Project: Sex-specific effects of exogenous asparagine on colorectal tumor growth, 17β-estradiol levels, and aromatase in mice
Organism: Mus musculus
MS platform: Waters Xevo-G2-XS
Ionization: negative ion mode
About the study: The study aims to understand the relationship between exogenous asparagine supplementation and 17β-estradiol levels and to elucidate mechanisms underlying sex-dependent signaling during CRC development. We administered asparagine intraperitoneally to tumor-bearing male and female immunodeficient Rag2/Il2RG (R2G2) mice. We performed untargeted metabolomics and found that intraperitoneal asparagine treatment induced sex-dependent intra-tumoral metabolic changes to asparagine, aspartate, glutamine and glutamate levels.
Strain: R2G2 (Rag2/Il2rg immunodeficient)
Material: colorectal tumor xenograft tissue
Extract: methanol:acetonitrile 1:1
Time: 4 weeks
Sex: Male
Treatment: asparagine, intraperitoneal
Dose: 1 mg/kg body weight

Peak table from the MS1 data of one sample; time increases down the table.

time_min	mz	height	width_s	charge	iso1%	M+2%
2.51	1002.638	1.2e4	3	1	52	25
2.51	976.617	7.4e3	4	1	49	19
2.51	1000.621	7.3e3	3	1	62	-
2.51	753.354	1.7e4	2	1	33	18
2.51	986.607	1.6e4	4	1	48	-
2.51	960.594	1.2e4	4	1	47	-
2.51	122.974	1.1e4	8	-	-	-
2.51	311.047	1.0e4	3	1	15	-
2.51	988.621	9.4e3	4	1	47	23
2.51	976.627	7.5e3	3	1	49	19
2.52	509.111	6.4e4	3	1	19	4
2.52	289.065	2.9e4	3	1	12	3
2.52	414.060	2.6e4	3	1	17	-
2.52	405.114	2.2e4	3	1	16	-
2.52	361.124	1.9e4	3	1	17	-
2.52	331.077	1.4e4	3	1	15	-
2.52	401.118	1.3e4	3	1	21	-
2.52	525.087	9.9e3	2	1	22	11
2.52	325.061	7.1e3	4	-	-	-
2.53	243.062	2.0e6	5	1	9	1
2.53	487.132	6.5e5	2	1	14	2
2.53	507.274	1.2e5	2	1	19	-
2.53	753.180	2.5e4	2	1	30	10
2.53	751.341	1.6e4	2	1	35	-
2.53	153.030	1.1e4	4	1	8	-
2.53	769.151	8.9e3	2	1	29	13
2.53	200.055	1.1e5	4	1	9	2
2.53	243.343	3.8e4	4	-	-	-
2.53	110.024	1.5e4	4	-	-	-
2.53	152.033	1.5e4	4	-	-	-
2.54	483.271	3.9e4	2	1	23	4
2.54	301.018	1.1e4	3	1	12	-
2.56	481.256	1.4e4	2	1	22	-
2.56	111.019	3.1e4	9	1	5	-
2.57	794.543	7.2e3	8	-	-	-
2.58	523.107	2.7e4	4	1	20	34
2.59	134.046	6.5e4	9	-	-	-
2.59	279.040	2.4e6	6	1	9	-
2.60	226.996	8.9e3	11	1	11	35
2.60	279.342	4.8e4	3	-	-	-
2.60	281.206	4.0e4	5	-	-	-
2.60	283.039	8.1e3	7	-	-	-
2.64	92.025	3.4e4	5	1	4	-
2.65	135.030	1.0e6	5	1	5	-
2.65	171.006	1.7e4	4	1	7	53
2.69	302.067	4.0e5	5	1	9	28
2.69	329.189	7.4e3	3	1	21	-
2.76	462.331	2.0e4	4	1	25	30
2.76	498.307	1.5e4	4	1	29	59
2.76	283.263	1.5e4	4	-	-	-
2.78	460.319	2.0e4	4	1	28	-
2.78	496.294	1.3e4	4	1	26	-
2.78	281.247	1.8e4	4	-	-	-
2.81	847.642	1.0e4	6	1	51	64
2.81	178.063	7.8e3	7	-	-	-
2.82	434.304	2.8e4	3	1	24	33
2.82	255.232	2.4e4	6	1	17	-
2.82	470.279	1.5e4	3	1	27	70
2.83	166.017	7.2e3	17	-	-	-
2.85	302.066	8.3e4	2	-	-	-
2.85	304.062	2.8e4	2	-	-	-
2.85	152.000	2.7e4	2	1	4	4
2.86	279.037	4.8e4	2	1	9	32
2.86	243.059	1.5e4	3	-	-	-
2.89	687.542	4.0e4	3	1	35	-
2.89	737.534	2.9e4	4	1	38	38
2.89	227.200	2.1e4	3	1	17	-
2.89	761.579	5.5e4	3	1	39	13
2.89	759.562	1.2e4	3	1	43	-
2.89	685.527	8.6e3	3	1	48	-
2.90	747.564	3.6e4	3	1	38	13
2.90	745.547	8.4e3	3	1	42	-
2.92	157.035	7.3e3	5	-	-	-
2.98	464.313	2.4e4	3	1	23	5
2.98	538.349	1.0e4	3	1	31	-
3.00	911.561	1.2e4	4	1	40	-
3.01	462.299	5.3e4	3	1	21	-
3.01	909.547	2.3e4	3	1	48	-
3.01	883.531	9.3e4	3	1	43	-
3.01	810.526	2.1e4	6	1	45	-
3.02	885.548	5.1e5	3	1	40	13
3.02	913.577	8.9e3	4	1	48	20
3.02	885.848	8.4e3	2	-	-	-
3.02	540.327	7.7e3	3	1	26	-
3.03	881.513	1.5e4	4	1	50	-
3.03	554.345	9.8e3	3	1	31	-
3.05	436.283	9.9e4	3	1	20	3
3.05	857.517	9.4e4	3	1	41	-
3.05	478.292	8.7e3	3	1	26	-
3.05	602.345	1.0e4	3	1	33	21
3.05	588.329	8.5e3	3	1	30	18
3.06	508.340	3.1e4	3	1	25	4
3.06	784.511	7.3e3	7	1	44	-
3.07	582.377	8.9e4	3	1	25	5
3.07	568.361	5.4e4	3	1	26	5
3.07	889.575	1.1e4	7	1	41	17
3.08	859.531	4.2e4	4	1	40	-
3.08	580.360	7.6e4	3	1	25	-
3.08	786.528	4.6e4	8	1	39	-
3.09	861.549	1.3e5	4	1	36	29
